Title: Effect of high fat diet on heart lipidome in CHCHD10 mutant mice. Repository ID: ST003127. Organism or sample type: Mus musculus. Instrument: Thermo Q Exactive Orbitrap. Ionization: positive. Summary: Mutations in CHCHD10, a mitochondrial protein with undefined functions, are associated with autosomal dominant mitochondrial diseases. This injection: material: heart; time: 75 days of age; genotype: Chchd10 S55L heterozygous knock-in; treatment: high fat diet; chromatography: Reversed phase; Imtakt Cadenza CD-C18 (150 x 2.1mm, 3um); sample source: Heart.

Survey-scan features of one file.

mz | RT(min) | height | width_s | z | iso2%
656.569 | 19.82 | 2.2e6 | 6 | - | -
734.568 | 19.82 | 1.9e6 | 27 | - | -
655.565 | 19.84 | 3.2e6 | 9 | - | -
791.581 | 19.86 | 1.5e6 | 9 | - | -
550.627 | 19.86 | 1.0e6 | 7 | - | -
829.677 | 19.86 | 8.4e5 | 8 | - | -
532.439 | 19.88 | 4.8e6 | 10 | 1 | -
660.556 | 19.88 | 4.6e6 | 10 | 1 | -
766.574 | 19.88 | 4.4e6 | 10 | 1 | -
818.563 | 19.88 | 3.9e6 | 14 | 1 | -
734.605 | 19.88 | 1.6e6 | 8 | 1 | -
587.538 | 19.88 | 1.4e6 | 8 | 1 | -
798.635 | 19.90 | 4.7e6 | 12 | 1 | -
916.745 | 19.90 | 3.9e6 | 9 | 1 | -
534.524 | 19.90 | 2.3e6 | 12 | 1 | -
853.591 | 19.90 | 1.9e6 | 12 | - | -
803.573 | 19.90 | 1.1e6 | 10 | - | -
313.273 | 19.90 | 9.7e5 | 8 | - | -
750.538 | 19.92 | 5.1e6 | 12 | 1 | -
610.624 | 19.92 | 1.7e6 | 10 | 1 | -
552.535 | 19.92 | 1.5e6 | 8 | 1 | -
720.588 | 19.92 | 1.1e6 | 22 | - | -
282.278 | 19.92 | 8.5e5 | 10 | - | -
639.571 | 19.92 | 6.1e5 | 6 | - | -
835.602 | 19.94 | 2.4e6 | 39 | - | -
663.496 | 19.94 | 1.0e6 | 9 | 1 | -
745.621 | 19.94 | 6.3e5 | 20 | - | -
596.524 | 19.94 | 5.5e5 | 5 | - | -
852.586 | 19.95 | 3.4e6 | 12 | - | -
559.516 | 19.95 | 2.5e6 | 8 | 1 | -
816.556 | 19.95 | 1.5e6 | 12 | - | -
846.636 | 19.95 | 1.2e6 | 10 | 1 | -
774.543 | 19.95 | 1.0e6 | 12 | 1 | -
575.490 | 19.95 | 9.9e5 | 8 | - | -
584.561 | 19.95 | 9.5e5 | 8 | - | -
872.684 | 19.95 | 8.8e5 | 8 | - | -
582.594 | 19.95 | 8.3e5 | 7 | - | -
854.589 | 19.95 | 8.1e5 | 12 | - | -
1075.066 | 19.95 | 7.1e5 | 6 | - | -
870.616 | 19.95 | 7.0e5 | 8 | - | -
596.609 | 19.95 | 6.3e5 | 8 | - | -
595.588 | 19.95 | 6.3e5 | 7 | - | -
736.585 | 19.95 | 6.1e5 | 8 | - | -
795.608 | 19.95 | 5.6e5 | 14 | - | -
833.651 | 19.97 | 2.9e6 | 12 | 1 | -
766.536 | 19.97 | 1.8e6 | 12 | 1 | -
689.510 | 19.97 | 1.5e6 | 7 | 1 | -
724.563 | 19.97 | 1.3e6 | 8 | 1 | -
796.618 | 19.97 | 1.2e6 | 15 | - | -
705.485 | 19.97 | 6.7e5 | 7 | - | -
1169.737 | 19.97 | 4.6e5 | 7 | - | -
852.646 | 19.99 | 5.6e6 | 12 | 1 | -
804.589 | 19.99 | 5.2e6 | 9 | 1 | -
775.605 | 19.99 | 1.3e6 | 13 | - | -
827.619 | 19.99 | 1.2e6 | 8 | 1 | -
876.644 | 19.99 | 6.3e5 | 6 | - | -
832.582 | 19.99 | 5.4e5 | 28 | - | -
383.331 | 19.99 | 2.7e5 | 19 | - | -
844.643 | 20.01 | 5.0e6 | 13 | 1 | -
735.573 | 20.01 | 7.7e5 | 17 | - | -
824.555 | 20.01 | 5.6e5 | 10 | - | -
832.654 | 20.01 | 5.0e5 | 10 | - | -
807.572 | 20.01 | 4.3e5 | 16 | - | -
806.510 | 20.01 | 4.0e5 | 20 | - | -
560.540 | 20.03 | 1.3e6 | 9 | 1 | -
704.594 | 20.03 | 1.2e6 | 10 | 1 | -
751.563 | 20.03 | 1.1e6 | 12 | - | -
622.540 | 20.03 | 7.9e5 | 10 | - | -
1177.781 | 20.03 | 7.7e5 | 7 | - | -
798.538 | 20.03 | 6.9e5 | 10 | 1 | -
822.537 | 20.03 | 5.6e5 | 6 | 1 | -
830.565 | 20.03 | 4.8e5 | 8 | - | -
741.390 | 20.03 | 3.4e5 | 6 | - | -
718.537 | 20.03 | 3.4e5 | 15 | - | -
878.584 | 20.03 | 3.3e5 | 6 | - | -
585.564 | 20.03 | 3.0e5 | 5 | - | -
768.625 | 20.03 | 2.8e5 | 5 | - | -
1155.801 | 20.05 | 2.6e6 | 9 | 1 | 34
578.551 | 20.05 | 1.4e6 | 12 | 1 | -
816.525 | 20.05 | 9.8e5 | 6 | - | -
817.530 | 20.05 | 8.3e5 | 6 | - | -
388.342 | 20.05 | 7.9e5 | 57 | - | -
637.556 | 20.05 | 7.6e5 | 8 | - | -
1025.736 | 20.05 | 6.4e5 | 8 | - | -
769.622 | 20.05 | 3.2e5 | 9 | - | -
731.577 | 20.07 | 5.3e6 | 9 | 1 | 3
874.667 | 20.07 | 3.1e6 | 10 | 1 | -
710.569 | 20.07 | 1.3e6 | 10 | 1 | -
520.509 | 20.07 | 4.1e5 | 7 | - | -
743.538 | 20.07 | 3.5e5 | 7 | - | -
736.543 | 20.07 | 3.4e5 | 26 | - | -
600.532 | 20.07 | 3.2e5 | 8 | - | -
564.534 | 20.07 | 3.1e5 | 23 | - | -
540.534 | 20.09 | 8.7e5 | 7 | 1 | -
890.662 | 20.09 | 8.2e5 | 10 | 1 | -
608.525 | 20.09 | 7.5e5 | 15 | - | -
806.567 | 20.09 | 6.8e5 | 24 | - | -
879.695 | 20.09 | 4.6e5 | 6 | - | -
990.742 | 20.09 | 4.2e5 | 7 | - | -
1158.806 | 20.09 | 4.2e5 | 5 | - | -
612.181 | 20.09 | 3.9e5 | 13 | - | -
822.599 | 20.11 | 3.5e6 | 14 | 1 | -
768.584 | 20.11 | 9.3e5 | 20 | 1 | -
771.635 | 20.11 | 4.7e5 | 21 | - | -
566.550 | 20.11 | 3.9e5 | 5 | - | -
589.555 | 20.11 | 3.4e5 | 6 | - | -
836.547 | 20.11 | 3.1e5 | 16 | - | -
579.533 | 20.11 | 3.1e5 | 9 | - | -
793.614 | 20.13 | 1.9e6 | 10 | 1 | -
756.586 | 20.13 | 1.7e6 | 21 | - | -
847.690 | 20.13 | 1.5e6 | 9 | 1 | -
600.507 | 20.13 | 1.0e6 | 14 | - | -
1134.787 | 20.13 | 8.5e5 | 8 | 1 | -
1180.776 | 20.13 | 6.4e5 | 6 | - | -
730.610 | 20.13 | 5.4e5 | 12 | - | -
717.590 | 20.13 | 3.8e5 | 8 | - | -
848.652 | 20.15 | 5.2e6 | 10 | 1 | -
784.525 | 20.15 | 3.6e6 | 9 | 1 | -
1163.751 | 20.15 | 5.2e5 | 16 | 1 | -
337.273 | 20.17 | 1.8e6 | 14 | 1 | -
731.607 | 20.17 | 1.2e6 | 21 | - | -
932.703 | 20.17 | 7.2e5 | 7 | 1 | -
690.542 | 20.17 | 2.8e5 | 7 | - | -
716.558 | 20.19 | 1.3e6 | 9 | 1 | -
791.540 | 20.19 | 9.3e5 | 19 | - | -
670.560 | 20.19 | 5.7e5 | 12 | - | -
964.729 | 20.19 | 4.5e5 | 9 | - | -
611.185 | 20.19 | 4.1e5 | 23 | - | -
954.684 | 20.19 | 3.3e5 | 7 | - | -
853.679 | 20.21 | 1.4e6 | 9 | 1 | -
767.578 | 20.21 | 1.2e6 | 12 | 1 | -
792.589 | 20.21 | 8.6e5 | 17 | - | -
392.288 | 20.21 | 3.2e5 | 3 | - | -
872.717 | 20.23 | 2.4e6 | 10 | 1 | 16
708.505 | 20.23 | 6.9e5 | 19 | - | -
878.662 | 20.23 | 6.6e5 | 10 | - | -
1131.756 | 20.23 | 5.3e5 | 9 | - | -
614.553 | 20.23 | 3.4e5 | 8 | - | -
424.414 | 20.23 | 3.0e5 | 7 | - | -
631.543 | 20.23 | 2.8e5 | 10 | - | -
558.509 | 20.24 | 2.0e6 | 9 | 1 | -
862.630 | 20.24 | 1.7e6 | 23 | 1 | -
799.604 | 20.24 | 1.3e6 | 9 | - | -
783.633 | 20.24 | 1.3e6 | 7 | 1 | -
523.472 | 20.24 | 1.3e6 | 9 | 1 | -
1108.771 | 20.24 | 1.1e6 | 8 | 1 | -
819.643 | 20.24 | 9.5e5 | 10 | - | -
827.660 | 20.24 | 8.2e5 | 13 | - | -
860.613 | 20.24 | 4.2e5 | 9 | - | -
749.615 | 20.24 | 3.5e5 | 6 | - | -
824.612 | 20.26 | 4.5e6 | 9 | 1 | -
639.495 | 20.26 | 3.8e6 | 8 | 1 | -
617.513 | 20.26 | 1.8e6 | 10 | 1 | -
563.464 | 20.26 | 1.6e6 | 7 | 1 | -
700.563 | 20.26 | 1.3e6 | 8 | 1 | 17
579.438 | 20.26 | 5.7e5 | 9 | - | -
888.644 | 20.26 | 4.4e5 | 12 | - | -
365.305 | 20.26 | 3.2e5 | 6 | - | -
756.634 | 20.28 | 5.5e6 | 11 | 1 | 12
681.485 | 20.28 | 3.7e6 | 9 | 1 | 12
794.641 | 20.28 | 3.6e6 | 12 | - | -
738.623 | 20.28 | 1.8e6 | 9 | 1 | 13
605.454 | 20.28 | 1.4e6 | 13 | 1 | -
285.242 | 20.28 | 1.1e6 | 11 | 1 | -
655.470 | 20.28 | 1.1e6 | 10 | 1 | -
1130.751 | 20.28 | 7.7e5 | 8 | - | -
1006.812 | 20.28 | 6.5e5 | 8 | 1 | -
361.273 | 20.28 | 5.1e5 | 8 | - | -
817.553 | 20.28 | 5.0e5 | 14 | - | -
314.277 | 20.28 | 4.4e5 | 12 | - | -
643.529 | 20.30 | 4.5e6 | 8 | 1 | 14
549.487 | 20.30 | 4.2e6 | 9 | 1 | 8
589.480 | 20.30 | 4.0e6 | 12 | 1 | 10
825.684 | 20.30 | 2.9e6 | 11 | 1 | 12
823.640 | 20.30 | 1.5e6 | 10 | - | -
707.501 | 20.30 | 1.2e6 | 19 | - | -
669.544 | 20.30 | 1.1e6 | 17 | 1 | -
625.519 | 20.30 | 6.8e5 | 9 | 1 | -
831.654 | 20.30 | 6.2e5 | 14 | 1 | -
853.648 | 20.30 | 5.9e5 | 8 | - | -
567.498 | 20.30 | 5.7e5 | 11 | 1 | -
576.571 | 20.30 | 4.6e5 | 6 | - | -
860.683 | 20.30 | 2.8e5 | 7 | - | -
830.604 | 20.32 | 4.6e6 | 8 | 1 | 16
691.526 | 20.32 | 2.7e6 | 15 | 1 | 18
1171.754 | 20.32 | 2.2e6 | 11 | 1 | 25
697.365 | 20.32 | 1.8e6 | 11 | 1 | -
1192.775 | 20.32 | 6.6e5 | 20 | - | -
852.586 | 20.32 | 6.4e5 | 14 | 1 | -
631.566 | 20.32 | 6.3e5 | 16 | 1 | -
757.593 | 20.32 | 5.6e5 | 12 | - | -
387.289 | 20.32 | 5.5e5 | 9 | - | -
809.670 | 20.32 | 5.3e5 | 7 | - | -
736.587 | 20.32 | 4.4e5 | 7 | 1 | -
870.620 | 20.32 | 3.8e5 | 8 | - | -
536.165 | 20.32 | 3.0e5 | 23 | - | -
482.404 | 20.32 | 2.7e5 | 8 | - | -
922.289 | 20.34 | 6.1e5 | 12 | 1 | 88
846.668 | 20.34 | 5.4e5 | 22 | 1 | -
782.648 | 20.38 | 8.6e5 | 11 | 1 | -
825.557 | 20.38 | 6.2e5 | 9 | - | -
491.429 | 20.38 | 3.0e5 | 38 | - | -
850.667 | 20.40 | 4.9e6 | 12 | 1 | 13
750.560 | 20.40 | 1.5e6 | 48 | - | -
916.678 | 20.40 | 1.3e6 | 8 | 1 | -
311.258 | 20.40 | 1.2e6 | 13 | 1 | -
876.684 | 20.40 | 8.3e5 | 13 | 1 | -
742.574 | 20.40 | 8.3e5 | 12 | 1 | -
764.640 | 20.40 | 3.4e5 | 7 | - | -
640.575 | 20.40 | 3.3e5 | 8 | - | -
415.211 | 20.40 | 2.7e5 | 24 | - | -
798.637 | 20.42 | 2.0e6 | 14 | - | -
627.534 | 20.42 | 1.1e6 | 20 | 1 | -
854.660 | 20.42 | 1.0e6 | 11 | 1 | -
532.411 | 20.42 | 8.7e5 | 51 | - | -
526.431 | 20.42 | 3.2e5 | 9 | - | -
818.543 | 20.44 | 1.1e6 | 7 | 1 | -
914.723 | 20.44 | 5.6e5 | 9 | 1 | -
881.709 | 20.44 | 4.7e5 | 9 | - | -
833.654 | 20.44 | 3.5e5 | 16 | - | -
474.402 | 20.44 | 2.8e5 | 31 | - | -
770.603 | 20.46 | 1.9e6 | 9 | 1 | -
824.555 | 20.46 | 1.2e6 | 9 | - | -
842.543 | 20.46 | 6.1e5 | 9 | - | -
848.553 | 20.46 | 5.9e5 | 10 | 1 | -
893.680 | 20.46 | 4.4e5 | 9 | - | -
889.645 | 20.46 | 2.7e5 | 7 | - | -
610.586 | 20.48 | 2.0e6 | 9 | 1 | 22
890.663 | 20.48 | 2.0e6 | 10 | 1 | -
712.586 | 20.48 | 1.8e6 | 16 | 1 | -
717.543 | 20.48 | 5.3e5 | 7 | - | -
551.631 | 20.48 | 5.3e5 | 7 | - | -
672.555 | 20.48 | 4.2e5 | 9 | 1 | -
797.623 | 20.48 | 4.1e5 | 8 | - | -
570.457 | 20.48 | 3.1e5 | 15 | - | -
604.507 | 20.50 | 4.4e6 | 9 | 1 | 13
1132.093 | 20.50 | 2.6e6 | 6 | 1 | 38
530.530 | 20.50 | 2.0e6 | 9 | 1 | -
652.587 | 20.50 | 9.7e5 | 9 | 1 | -
639.638 | 20.50 | 9.5e5 | 7 | 1 | -
550.628 | 20.50 | 8.4e5 | 20 | - | -
264.268 | 20.50 | 7.9e5 | 9 | - | -
482.405 | 20.50 | 3.5e5 | 26 | - | -
593.514 | 20.52 | 4.1e6 | 9 | 1 | 9
667.670 | 20.52 | 2.9e6 | 9 | 1 | 13
653.655 | 20.52 | 2.6e6 | 9 | 1 | 14
624.603 | 20.52 | 1.2e6 | 9 | 1 | -
282.279 | 20.52 | 4.4e5 | 7 | - | -
718.543 | 20.52 | 4.2e5 | 8 | - | -
685.580 | 20.52 | 2.7e5 | 15 | - | -
518.530 | 20.52 | 2.7e5 | 7 | - | -
263.237 | 20.54 | 8.3e5 | 9 | - | -
609.593 | 20.54 | 3.2e5 | 7 | - | -
721.653 | 20.54 | 2.7e5 | 14 | - | -
664.588 | 20.56 | 2.2e6 | 10 | 1 | 19
551.550 | 20.56 | 1.9e6 | 9 | 1 | -
726.489 | 20.56 | 6.8e5 | 8 | - | -
962.784 | 20.56 | 5.9e5 | 8 | - | -
700.473 | 20.56 | 5.5e5 | 8 | - | -
692.618 | 20.56 | 5.0e5 | 9 | - | -
720.648 | 20.56 | 3.1e5 | 6 | - | -
822.600 | 20.58 | 2.7e6 | 9 | 1 | -
678.602 | 20.58 | 1.5e6 | 9 | 1 | 10
972.734 | 20.58 | 1.5e6 | 10 | 1 | -
709.498 | 20.58 | 6.1e5 | 10 | - | -
684.577 | 20.58 | 4.7e5 | 15 | - | -
652.671 | 20.58 | 3.2e5 | 6 | - | -
1180.091 | 20.59 | 3.1e6 | 7 | 1 | 32
826.662 | 20.59 | 2.1e6 | 17 | 1 | -
618.582 | 20.59 | 1.6e6 | 12 | 1 | -
600.571 | 20.59 | 1.2e6 | 10 | 1 | -
994.715 | 20.59 | 9.6e5 | 8 | 1 | -
808.660 | 20.59 | 6.4e5 | 17 | - | -
703.481 | 20.59 | 3.7e5 | 6 | - | -
723.511 | 20.59 | 3.6e5 | 9 | - | -
636.600 | 20.61 | 1.9e6 | 12 | 1 | -
1158.109 | 20.61 | 7.3e5 | 7 | 1 | -
553.390 | 20.61 | 3.3e5 | 14 | - | -
646.525 | 20.61 | 3.2e5 | 9 | - | -
737.058 | 20.61 | 2.9e5 | 7 | - | -
630.522 | 20.63 | 3.7e6 | 8 | 1 | 21
624.236 | 20.63 | 3.1e6 | 9 | 1 | 37
744.625 | 20.63 | 2.1e6 | 10 | 1 | 13
679.671 | 20.63 | 1.9e6 | 7 | 1 | -
693.686 | 20.63 | 1.9e6 | 8 | 1 | 15
799.605 | 20.63 | 1.3e6 | 10 | - | -
556.545 | 20.63 | 1.0e6 | 7 | 1 | -
1184.124 | 20.63 | 1.0e6 | 7 | 1 | -
650.619 | 20.63 | 9.7e5 | 8 | 1 | -
665.654 | 20.63 | 7.3e5 | 6 | - | -
698.593 | 20.63 | 4.5e5 | 22 | - | -
719.543 | 20.63 | 4.3e5 | 13 | - | -
728.601 | 20.63 | 3.9e5 | 10 | - | -
748.525 | 20.63 | 3.8e5 | 15 | - | -
740.592 | 20.63 | 3.2e5 | 8 | - | -
818.568 | 20.63 | 3.1e5 | 7 | - | -
660.556 | 20.65 | 4.7e6 | 10 | 1 | -
968.700 | 20.65 | 2.8e6 | 7 | 1 | 20
691.526 | 20.65 | 1.5e6 | 9 | 1 | -
665.511 | 20.65 | 1.4e6 | 9 | - | -
668.530 | 20.65 | 1.1e6 | 12 | - | -
683.502 | 20.65 | 9.0e5 | 6 | 1 | -
707.501 | 20.65 | 6.3e5 | 12 | 1 | -
262.253 | 20.65 | 3.0e5 | 3 | - | -
984.674 | 20.65 | 2.7e5 | 5 | - | -
686.571 | 20.67 | 5.6e6 | 9 | 1 | 14
946.718 | 20.67 | 3.7e6 | 9 | 1 | 21
828.690 | 20.67 | 1.3e6 | 14 | 1 | -
666.578 | 20.67 | 1.2e6 | 5 | 1 | -
774.659 | 20.67 | 1.0e6 | 14 | - | -
714.586 | 20.67 | 8.8e5 | 24 | 1 | -
928.708 | 20.67 | 7.7e5 | 6 | - | -
923.606 | 20.67 | 3.8e5 | 7 | - | -
328.357 | 20.67 | 2.8e5 | 8 | - | -
807.608 | 20.69 | 4.7e6 | 16 | - | -
371.315 | 20.69 | 3.9e6 | 479 | - | -
800.652 | 20.69 | 3.7e6 | 8 | 1 | -
892.678 | 20.69 | 3.1e6 | 10 | 1 | 19
644.597 | 20.69 | 2.0e6 | 9 | 1 | 16
828.588 | 20.69 | 2.0e6 | 15 | 1 | -
626.587 | 20.69 | 1.4e6 | 13 | - | -
854.605 | 20.69 | 1.3e6 | 13 | - | -
726.541 | 20.69 | 1.1e6 | 9 | 1 | -
627.589 | 20.69 | 9.4e5 | 7 | - | -
746.605 | 20.71 | 2.5e6 | 12 | - | -
803.575 | 20.71 | 2.4e6 | 9 | - | -
903.654 | 20.71 | 9.0e5 | 7 | - | -
790.707 | 20.71 | 5.8e5 | 8 | - | -
920.640 | 20.73 | 7.0e5 | 8 | - | -
738.601 | 20.73 | 6.1e5 | 8 | - | -
836.168 | 20.73 | 5.7e5 | 6 | - | -
1191.780 | 20.75 | 2.2e6 | 27 | - | -
1193.787 | 20.75 | 1.0e6 | 6 | - | -
874.698 | 20.75 | 5.4e5 | 6 | - | -
744.206 | 20.75 | 3.4e5 | 6 | - | -
775.670 | 20.77 | 1.7e6 | 9 | 1 | -
802.677 | 20.77 | 1.5e6 | 8 | 1 | -
645.543 | 20.77 | 1.2e6 | 16 | 1 | -
752.594 | 20.77 | 6.3e5 | 9 | - | -
872.635 | 20.77 | 5.8e5 | 7 | - | -
806.571 | 20.77 | 5.1e5 | 17 | - | -
866.662 | 20.79 | 5.6e6 | 10 | 1 | -
819.694 | 20.79 | 3.7e6 | 9 | 1 | 10
625.517 | 20.79 | 8.7e5 | 12 | - | -
855.606 | 20.79 | 6.4e5 | 15 | - | -
647.501 | 20.79 | 4.5e5 | 16 | - | -
642.545 | 20.81 | 4.0e6 | 10 | 1 | -
385.273 | 20.81 | 2.9e6 | 9 | 1 | -
1192.784 | 20.81 | 1.5e6 | 27 | - | -
770.650 | 20.81 | 1.1e6 | 8 | 1 | -
345.327 | 20.81 | 7.9e5 | 8 | - | -
1165.764 | 20.81 | 5.4e5 | 8 | - | -
626.513 | 20.83 | 4.5e6 | 13 | 1 | 11
604.577 | 20.83 | 4.2e6 | 9 | - | -
588.557 | 20.83 | 3.7e6 | 8 | 1 | -
569.540 | 20.83 | 2.0e6 | 8 | - | -
668.561 | 20.83 | 1.9e6 | 9 | 1 | -
846.620 | 20.83 | 1.8e6 | 12 | 1 | 56
706.574 | 20.83 | 1.2e6 | 9 | - | -
473.399 | 20.83 | 6.4e5 | 64 | - | -
732.586 | 20.85 | 5.5e6 | 17 | 1 | 12
1198.088 | 20.85 | 7.7e5 | 8 | - | -
648.554 | 20.85 | 4.9e5 | 9 | - | -
868.677 | 20.87 | 5.8e6 | 12 | 1 | 21
839.696 | 20.87 | 1.9e6 | 12 | 1 | -
609.533 | 20.87 | 8.6e5 | 12 | - | -
554.614 | 20.87 | 5.7e5 | 10 | - | -
845.720 | 20.87 | 5.4e5 | 7 | - | -
918.758 | 20.87 | 5.3e5 | 7 | - | -
806.641 | 20.87 | 3.6e5 | 8 | 2 | -
808.620 | 20.89 | 2.5e6 | 11 | - | -
732.626 | 20.89 | 1.2e6 | 18 | 1 | 19
810.151 | 20.89 | 9.7e5 | 12 | - | -
647.630 | 20.89 | 3.8e5 | 13 | - | -
886.586 | 20.89 | 3.8e5 | 12 | - | -
890.659 | 20.89 | 3.6e5 | 13 | - | -
783.573 | 20.89 | 3.2e5 | 16 | - | -
877.640 | 20.90 | 8.5e5 | 14 | 1 | -
598.541 | 20.90 | 6.0e5 | 10 | - | -
755.578 | 20.90 | 5.9e5 | 11 | - | -
845.675 | 20.90 | 5.7e5 | 9 | - | -
633.617 | 20.90 | 3.3e5 | 8 | - | -
823.161 | 20.92 | 5.9e5 | 15 | - | -
827.670 | 20.92 | 4.5e5 | 9 | - | -
894.627 | 20.94 | 1.4e6 | 11 | 1 | 35
762.637 | 20.94 | 6.7e5 | 7 | 1 | -
996.734 | 20.94 | 6.1e5 | 12 | - | -
864.645 | 20.96 | 1.4e6 | 13 | 1 | -
590.548 | 20.96 | 5.9e5 | 8 | 1 | -
997.307 | 20.96 | 4.3e5 | 8 | 1 | -
568.566 | 20.98 | 3.2e6 | 9 | 1 | 7
813.620 | 20.98 | 1.3e6 | 9 | - | -
615.496 | 20.98 | 1.2e6 | 25 | 1 | -
603.532 | 20.98 | 6.1e5 | 11 | 1 | -
826.572 | 20.98 | 5.8e5 | 25 | - | -
920.641 | 20.98 | 5.7e5 | 14 | 1 | -
742.618 | 20.98 | 4.6e5 | 12 | 1 | -
903.653 | 20.98 | 3.3e5 | 9 | - | -
733.518 | 20.98 | 3.2e5 | 9 | - | -
772.643 | 20.98 | 3.1e5 | 7 | - | -
